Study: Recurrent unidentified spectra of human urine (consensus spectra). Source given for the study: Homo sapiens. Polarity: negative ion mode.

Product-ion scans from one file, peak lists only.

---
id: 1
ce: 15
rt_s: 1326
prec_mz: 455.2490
x: [455.2474]
RelativeIntensity: [1000]

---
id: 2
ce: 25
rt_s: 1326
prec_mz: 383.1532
x: [96.9591, 383.1530]
RelativeIntensity: [112, 1000]

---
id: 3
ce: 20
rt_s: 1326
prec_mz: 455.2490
x: [455.2475]
RelativeIntensity: [1000]

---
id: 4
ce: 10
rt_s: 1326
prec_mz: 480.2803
x: [412.0472, 413.0499, 480.2786]
RelativeIntensity: [47, 10, 1000]

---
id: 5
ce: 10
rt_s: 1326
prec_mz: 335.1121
x: [267.1239, 289.1059, 290.1094, 335.1136]
RelativeIntensity: [151, 1000, 30, 21]

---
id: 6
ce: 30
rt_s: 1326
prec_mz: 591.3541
x: [71.0123, 75.0075, 85.0279, 87.0074, 96.9586, 113.0232, 116.9271, 175.0231, 180.9116, 225.0211, 245.0476, 343.0840, 365.0670, 383.1525, 415.1755, 416.2113, 416.2457, 429.1938, 456.2023, 511.2904, 512.2941, 591.3533]
RelativeIntensity: [21, 98, 44, 20, 62, 154, 25, 40, 7, 11, 31, 12, 27, 10, 19, 199, 7, 29, 6, 221, 61, 1000]

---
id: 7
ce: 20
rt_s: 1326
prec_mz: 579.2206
x: [223.1340, 238.9320, 267.1241, 289.1062, 306.9195, 499.2938, 579.2191]
RelativeIntensity: [62, 21, 1000, 102, 26, 23, 339]

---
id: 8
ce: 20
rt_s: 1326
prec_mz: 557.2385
x: [267.1241, 289.1060]
RelativeIntensity: [181, 1000]

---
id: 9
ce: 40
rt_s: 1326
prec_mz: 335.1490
x: [96.9597, 110.9426, 128.9280, 223.1703, 227.2017]
RelativeIntensity: [22, 23, 20, 1000, 97]

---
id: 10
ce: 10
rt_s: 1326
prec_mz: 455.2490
x: [455.2475]
RelativeIntensity: [1000]

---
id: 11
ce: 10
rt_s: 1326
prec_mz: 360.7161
x: [224.8829, 292.8708, 293.1778, 342.8703, 360.7149]
RelativeIntensity: [6, 12, 8, 7, 1000]

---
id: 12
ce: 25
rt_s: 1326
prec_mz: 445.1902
x: [113.0233, 259.1809, 445.1898]
RelativeIntensity: [6, 8, 1000]

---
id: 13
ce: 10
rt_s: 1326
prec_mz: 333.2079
x: [333.2073]
RelativeIntensity: [1000]

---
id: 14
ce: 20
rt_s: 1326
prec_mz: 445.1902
x: [259.1809, 445.1898]
RelativeIntensity: [7, 1000]

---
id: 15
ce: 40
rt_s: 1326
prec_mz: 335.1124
x: [151.1128, 179.1441, 191.1054, 223.1340, 235.0953, 245.1161, 261.0984, 263.1141, 265.0483, 289.1060]
RelativeIntensity: [47, 151, 426, 176, 24, 1000, 20, 35, 20, 30]

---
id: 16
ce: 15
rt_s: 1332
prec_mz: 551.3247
x: [278.9148, 346.9022, 414.8900, 551.3229]
RelativeIntensity: [11, 9, 22, 1000]

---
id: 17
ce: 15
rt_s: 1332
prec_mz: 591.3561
x: [591.3542]
RelativeIntensity: [1000]

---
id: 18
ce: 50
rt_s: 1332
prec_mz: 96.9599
x: [78.9588, 79.9571, 96.9598]
RelativeIntensity: [105, 1000, 431]

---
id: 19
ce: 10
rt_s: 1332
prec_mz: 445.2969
x: [445.1907, 445.2234, 445.2960]
RelativeIntensity: [14, 6, 1000]

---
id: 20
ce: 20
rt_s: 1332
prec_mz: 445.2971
x: [445.2243, 445.2962]
RelativeIntensity: [19, 1000]

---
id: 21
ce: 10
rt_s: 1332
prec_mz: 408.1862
x: [162.0229, 408.1853]
RelativeIntensity: [1000, 763]

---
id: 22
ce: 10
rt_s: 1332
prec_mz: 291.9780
x: [105.9785, 203.9036, 232.9946, 243.9742, 245.0780, 247.8934, 291.9777]
RelativeIntensity: [5, 7, 21, 8, 5, 9, 1000]

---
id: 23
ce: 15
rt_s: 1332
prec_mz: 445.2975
x: [445.2239, 445.2964]
RelativeIntensity: [48, 1000]

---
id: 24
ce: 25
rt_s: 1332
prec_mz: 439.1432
x: [96.9591, 113.0232, 359.0771, 359.1120, 439.1426]
RelativeIntensity: [12, 7, 10, 7, 1000]

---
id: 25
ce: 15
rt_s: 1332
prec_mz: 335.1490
x: [154.9327, 198.9226, 223.1705, 267.1604, 291.1578, 335.1482]
RelativeIntensity: [29, 24, 394, 1000, 62, 549]

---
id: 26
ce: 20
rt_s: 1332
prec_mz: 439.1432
x: [235.9252, 359.0768, 439.1425]
RelativeIntensity: [5, 11, 1000]

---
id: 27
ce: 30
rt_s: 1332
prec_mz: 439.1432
x: [79.9560, 96.9591, 113.0232, 145.9294, 329.1753, 359.0774, 359.1128, 396.1840, 421.2587, 439.1426]
RelativeIntensity: [5, 47, 7, 5, 12, 8, 12, 5, 5, 1000]

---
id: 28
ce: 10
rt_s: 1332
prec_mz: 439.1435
x: [438.1603, 438.1949, 438.2536, 439.0711, 439.1427, 439.2338, 439.2699]
RelativeIntensity: [9, 10, 7, 43, 1000, 28, 53]

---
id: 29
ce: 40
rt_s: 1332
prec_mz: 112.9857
x: [68.9956]
RelativeIntensity: [1000]

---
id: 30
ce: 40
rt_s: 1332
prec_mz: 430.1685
x: [58.9960, 75.0084, 84.0453, 102.9858, 113.0241, 140.0151, 141.9944, 146.9610, 164.9273, 165.9945, 174.9562, 184.0050]
RelativeIntensity: [76, 25, 66, 778, 20, 21, 97, 27, 79, 42, 80, 1000]

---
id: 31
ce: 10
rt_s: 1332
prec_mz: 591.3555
x: [591.3540]
RelativeIntensity: [1000]

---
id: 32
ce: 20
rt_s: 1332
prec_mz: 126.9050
x: [55.0300, 126.9049]
RelativeIntensity: [9, 1000]

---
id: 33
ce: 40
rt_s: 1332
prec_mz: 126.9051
x: [55.0300, 126.9049]
RelativeIntensity: [9, 1000]

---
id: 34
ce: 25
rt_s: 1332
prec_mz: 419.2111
x: [113.0235, 127.8691, 419.2100]
RelativeIntensity: [11, 7, 1000]

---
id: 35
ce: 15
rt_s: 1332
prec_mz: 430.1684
x: [162.0229, 184.0050, 294.8855, 304.9139, 362.2274, 430.1671]
RelativeIntensity: [67, 1000, 115, 52, 29, 420]

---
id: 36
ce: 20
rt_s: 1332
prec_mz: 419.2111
x: [113.0233, 125.8721, 127.8691, 374.2447, 419.2098]
RelativeIntensity: [6, 6, 13, 7, 1000]

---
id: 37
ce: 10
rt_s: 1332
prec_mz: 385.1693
x: [384.1565, 385.1691]
RelativeIntensity: [17, 1000]

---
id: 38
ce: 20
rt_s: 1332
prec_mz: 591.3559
x: [304.9143, 591.3542]
RelativeIntensity: [8, 1000]

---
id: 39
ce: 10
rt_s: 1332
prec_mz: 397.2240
x: [397.1212, 397.2233]
RelativeIntensity: [9, 1000]

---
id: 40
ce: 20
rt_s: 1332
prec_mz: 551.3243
x: [278.9150, 346.9021, 414.8898, 483.2953, 551.3227]
RelativeIntensity: [30, 15, 9, 5, 1000]

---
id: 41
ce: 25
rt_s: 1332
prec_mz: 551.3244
x: [113.0237, 278.9149, 346.9022, 483.2956, 551.3227]
RelativeIntensity: [10, 48, 8, 10, 1000]

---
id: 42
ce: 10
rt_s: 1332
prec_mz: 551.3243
x: [414.8899, 551.3228]
RelativeIntensity: [18, 1000]

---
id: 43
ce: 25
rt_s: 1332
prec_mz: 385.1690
x: [96.9592, 385.1688]
RelativeIntensity: [29, 1000]

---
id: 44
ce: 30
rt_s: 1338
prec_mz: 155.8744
x: [57.9755, 66.9944, 110.9843, 155.8741]
RelativeIntensity: [1000, 27, 22, 187]

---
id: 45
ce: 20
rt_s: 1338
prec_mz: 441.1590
x: [113.0234, 383.1528, 441.1584]
RelativeIntensity: [5, 14, 1000]

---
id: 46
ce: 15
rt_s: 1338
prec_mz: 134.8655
x: [134.0476, 134.0611, 134.8653, 135.0309, 135.0450, 135.0641]
RelativeIntensity: [6, 50, 1000, 15, 40, 7]

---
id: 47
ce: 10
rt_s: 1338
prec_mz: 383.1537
x: [383.1533, 383.1878]
RelativeIntensity: [1000, 6]

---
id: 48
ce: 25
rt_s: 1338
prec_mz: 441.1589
x: [113.0234, 243.0326, 383.1529, 441.1585]
RelativeIntensity: [7, 5, 24, 1000]

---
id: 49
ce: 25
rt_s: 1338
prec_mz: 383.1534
x: [96.9592, 383.1530]
RelativeIntensity: [64, 1000]

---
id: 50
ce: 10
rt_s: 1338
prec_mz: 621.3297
x: [621.3281]
RelativeIntensity: [1000]

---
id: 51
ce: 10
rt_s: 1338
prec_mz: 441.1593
x: [372.9907, 441.1587]
RelativeIntensity: [5, 1000]

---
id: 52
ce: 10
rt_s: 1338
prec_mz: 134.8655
x: [134.0611, 134.8653, 135.0307, 135.0450, 135.0642]
RelativeIntensity: [112, 1000, 22, 39, 15]

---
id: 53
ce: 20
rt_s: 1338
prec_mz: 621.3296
x: [621.3279]
RelativeIntensity: [1000]

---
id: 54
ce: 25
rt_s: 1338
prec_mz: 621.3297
x: [75.0078, 113.0235, 621.3279]
RelativeIntensity: [17, 9, 1000]

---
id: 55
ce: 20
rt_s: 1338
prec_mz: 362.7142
x: [126.9042, 202.9282, 235.8970, 362.7139]
RelativeIntensity: [23, 8, 5, 1000]

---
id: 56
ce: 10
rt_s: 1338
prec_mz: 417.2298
x: [193.0348, 417.2275]
RelativeIntensity: [6, 1000]

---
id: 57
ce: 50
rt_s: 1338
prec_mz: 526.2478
x: [74.0235, 79.9561, 96.9588, 446.2905, 526.2473]
RelativeIntensity: [70, 22, 1000, 24, 30]

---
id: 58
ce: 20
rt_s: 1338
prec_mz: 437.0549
x: [152.9947, 232.9137, 357.0974, 358.1009, 437.0542]
RelativeIntensity: [27, 7, 277, 42, 1000]

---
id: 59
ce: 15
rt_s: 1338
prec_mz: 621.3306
x: [621.3283]
RelativeIntensity: [1000]

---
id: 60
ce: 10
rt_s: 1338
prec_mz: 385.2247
x: [112.9855, 180.8997, 180.9729, 248.8871, 248.9607, 316.8733, 316.9481, 385.2235]
RelativeIntensity: [19, 19, 6, 7, 26, 7, 7, 1000]

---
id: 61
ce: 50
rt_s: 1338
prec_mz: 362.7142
x: [79.9564, 124.0065, 126.9041, 362.7138]
RelativeIntensity: [52, 30, 1000, 353]

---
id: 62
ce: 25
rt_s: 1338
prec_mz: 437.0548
x: [152.9948, 357.0974, 358.1009, 437.0543]
RelativeIntensity: [28, 1000, 153, 439]

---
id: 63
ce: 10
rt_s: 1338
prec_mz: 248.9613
x: [112.9855, 136.9095, 180.8997, 180.9730, 202.9871]
RelativeIntensity: [1000, 23, 92, 79, 22]
